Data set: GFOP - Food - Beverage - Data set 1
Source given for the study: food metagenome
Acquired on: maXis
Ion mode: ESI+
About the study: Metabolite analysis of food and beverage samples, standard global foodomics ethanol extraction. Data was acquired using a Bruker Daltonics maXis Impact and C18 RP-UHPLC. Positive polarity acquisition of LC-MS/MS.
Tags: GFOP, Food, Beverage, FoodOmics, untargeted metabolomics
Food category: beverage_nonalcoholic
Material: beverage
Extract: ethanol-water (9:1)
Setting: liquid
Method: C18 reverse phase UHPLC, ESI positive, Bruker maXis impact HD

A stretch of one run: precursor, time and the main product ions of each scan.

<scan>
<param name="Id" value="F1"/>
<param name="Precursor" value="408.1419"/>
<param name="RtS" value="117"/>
<mass_to_charge>166.0447 194.0789 195.0876 204.0623 217.0707 232.0713 235.0791 241.0763 251.0474 320.1042</mass_to_charge>
<ab>60 77 266 65 999 343 286 420 53 102</ab>
</scan>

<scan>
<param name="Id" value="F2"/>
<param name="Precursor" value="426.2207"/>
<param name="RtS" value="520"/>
<mass_to_charge>281.1352 365.1954</mass_to_charge>
<ab>859 999</ab>
</scan>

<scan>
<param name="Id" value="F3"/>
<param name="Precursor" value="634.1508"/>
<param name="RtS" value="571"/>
<mass_to_charge>223.0646 225.0616 299.0633 301.0639 355.0706 356.0737 357.0689 358.0666 359.0643 634.1487</mass_to_charge>
<ab>44 77 38 39 38 89 95 106 48 999</ab>
</scan>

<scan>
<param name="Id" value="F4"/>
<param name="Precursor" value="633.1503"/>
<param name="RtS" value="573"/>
<mass_to_charge>223.0636 225.0597 285.0074 287.0066 299.0629 301.0613 355.0700 356.0721 357.0678 633.1517</mass_to_charge>
<ab>145 108 75 98 158 134 122 144 185 999</ab>
</scan>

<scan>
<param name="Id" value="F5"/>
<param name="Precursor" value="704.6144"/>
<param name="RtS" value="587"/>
<mass_to_charge>690.6385 704.6166</mass_to_charge>
<ab>40 999</ab>
</scan>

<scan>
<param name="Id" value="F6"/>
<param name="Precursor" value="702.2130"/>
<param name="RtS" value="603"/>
<mass_to_charge>223.0645 225.0424 281.0542 285.0109 299.0591 355.0708 356.0672 357.0612 359.0259 371.1027</mass_to_charge>
<ab>556 192 177 248 905 999 306 205 670 225</ab>
</scan>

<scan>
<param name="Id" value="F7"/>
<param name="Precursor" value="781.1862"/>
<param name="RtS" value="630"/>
<mass_to_charge>223.0649 285.0107 299.0622 355.0696 356.0720 357.0685 359.0272 361.0281 371.1024 781.1857</mass_to_charge>
<ab>116 60 98 144 146 171 68 68 61 999</ab>
</scan>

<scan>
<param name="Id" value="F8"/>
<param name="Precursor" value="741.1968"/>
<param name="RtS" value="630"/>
<mass_to_charge>149.0452 167.0554 225.0434 239.0946 299.0619 300.0618 301.0591 355.0699 359.0285 415.0371</mass_to_charge>
<ab>316 395 213 290 999 310 190 306 576 283</ab>
</scan>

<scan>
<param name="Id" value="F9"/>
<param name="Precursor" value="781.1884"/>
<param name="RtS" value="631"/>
<mass_to_charge>223.0639 299.0632 300.0619 301.0571 355.0695 356.0715 357.0671 359.0278 361.0263 781.1866</mass_to_charge>
<ab>123 117 88 69 206 157 181 114 91 999</ab>
</scan>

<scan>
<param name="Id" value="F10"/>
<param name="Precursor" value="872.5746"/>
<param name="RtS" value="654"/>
<mass_to_charge>475.2910 533.3182 591.3659 645.5471 707.4611 872.5761</mass_to_charge>
<ab>49 46 36 34 31 999</ab>
</scan>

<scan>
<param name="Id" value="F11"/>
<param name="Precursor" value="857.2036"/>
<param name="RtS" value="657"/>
<mass_to_charge>300.0644 355.0709 356.0681 357.0678 358.0712 359.0275 359.0696 361.0272 855.2070 857.2065</mass_to_charge>
<ab>69 70 99 130 108 63 65 66 999 590</ab>
</scan>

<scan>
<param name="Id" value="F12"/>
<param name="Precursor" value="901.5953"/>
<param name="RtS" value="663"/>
<mass_to_charge>87.0444 200.1185 475.2972 533.3347 591.3756 707.4550 765.4908 823.5374 899.6119 901.5964</mass_to_charge>
<ab>49 36 42 48 38 35 47 33 57 999</ab>
</scan>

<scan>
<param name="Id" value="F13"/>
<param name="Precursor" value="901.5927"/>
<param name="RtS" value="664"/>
<mass_to_charge>87.0448 417.2496 475.2885 533.3235 591.3769 649.4125 707.4545 878.5940 899.6188 901.5960</mass_to_charge>
<ab>48 39 43 54 53 57 43 62 32 999</ab>
</scan>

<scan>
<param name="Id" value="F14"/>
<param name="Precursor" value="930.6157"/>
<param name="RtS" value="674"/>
<mass_to_charge>425.2160 475.2961 533.3304 649.4077 650.4314 707.4609 765.4990 823.5516 928.1429 930.6149</mass_to_charge>
<ab>32 44 38 36 26 35 32 40 98 999</ab>
</scan>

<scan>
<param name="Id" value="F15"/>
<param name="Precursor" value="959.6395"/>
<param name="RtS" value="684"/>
<mass_to_charge>87.0455 417.2426 591.3781 649.4092 765.5001 955.6240 956.6440 957.6352 957.6906 959.6370</mass_to_charge>
<ab>45 44 52 46 50 63 90 64 72 999</ab>
</scan>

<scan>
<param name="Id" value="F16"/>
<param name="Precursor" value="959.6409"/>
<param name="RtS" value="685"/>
<mass_to_charge>99.0816 417.2489 591.3777 706.6328 707.4523 765.5004 955.6433 956.6346 957.6536 959.6379</mass_to_charge>
<ab>43 39 42 35 40 38 35 84 63 999</ab>
</scan>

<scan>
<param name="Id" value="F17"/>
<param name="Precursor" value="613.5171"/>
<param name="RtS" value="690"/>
<mass_to_charge>107.9682 135.0033 311.2970 335.2967 611.4031 611.4870 613.5187</mass_to_charge>
<ab>57 90 103 121 77 62 999</ab>
</scan>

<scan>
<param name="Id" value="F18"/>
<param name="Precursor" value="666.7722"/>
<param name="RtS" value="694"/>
<mass_to_charge>533.3322 649.4167 651.7599 664.6381 666.7665</mass_to_charge>
<ab>77 75 121 80 999</ab>
</scan>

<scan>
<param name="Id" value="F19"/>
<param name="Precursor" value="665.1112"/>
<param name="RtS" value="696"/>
<mass_to_charge>394.2393 591.3748 651.4337 651.7670 652.0987 663.4503</mass_to_charge>
<ab>588 545 815 708 758 999</ab>
</scan>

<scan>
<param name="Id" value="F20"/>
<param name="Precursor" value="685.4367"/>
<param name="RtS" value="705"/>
<mass_to_charge>670.7910 685.4363</mass_to_charge>
<ab>6 999</ab>
</scan>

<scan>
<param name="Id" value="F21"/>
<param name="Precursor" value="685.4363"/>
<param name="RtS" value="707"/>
<mass_to_charge>685.4361</mass_to_charge>
<ab>999</ab>
</scan>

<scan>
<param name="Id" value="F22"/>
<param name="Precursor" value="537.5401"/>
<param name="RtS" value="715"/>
<mass_to_charge>281.2950 282.2799 283.2818 299.3058 537.5371</mass_to_charge>
<ab>127 999 187 193 65</ab>
</scan>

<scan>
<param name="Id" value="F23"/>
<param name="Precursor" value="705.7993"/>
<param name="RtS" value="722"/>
<mass_to_charge>135.0020 394.2517 423.7740 533.3308 539.3442 639.5182 690.1287 690.4597 690.7949 705.8004</mass_to_charge>
<ab>43 39 37 51 41 37 71 36 38 999</ab>
</scan>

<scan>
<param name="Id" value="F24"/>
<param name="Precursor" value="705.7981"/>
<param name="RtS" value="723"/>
<mass_to_charge>475.2932 481.3127 510.3298 510.8180 551.3273 690.1424 690.4634 690.7948 705.8006</mass_to_charge>
<ab>45 46 37 35 36 41 49 53 999</ab>
</scan>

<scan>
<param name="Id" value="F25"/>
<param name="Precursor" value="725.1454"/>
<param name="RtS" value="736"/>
<mass_to_charge>481.3081 685.4375 686.4402 687.4495 709.4723 709.8151 710.1392 725.1458</mass_to_charge>
<ab>60 808 512 66 92 69 63 999</ab>
</scan>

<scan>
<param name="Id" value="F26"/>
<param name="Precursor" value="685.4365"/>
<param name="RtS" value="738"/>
<mass_to_charge>135.0026 425.2173 685.4369</mass_to_charge>
<ab>33 32 999</ab>
</scan>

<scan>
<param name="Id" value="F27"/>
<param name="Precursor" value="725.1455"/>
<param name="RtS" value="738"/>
<mass_to_charge>423.2624 425.2128 685.4362 686.4395 687.4351 709.8084 725.1467</mass_to_charge>
<ab>67 79 771 332 60 57 999</ab>
</scan>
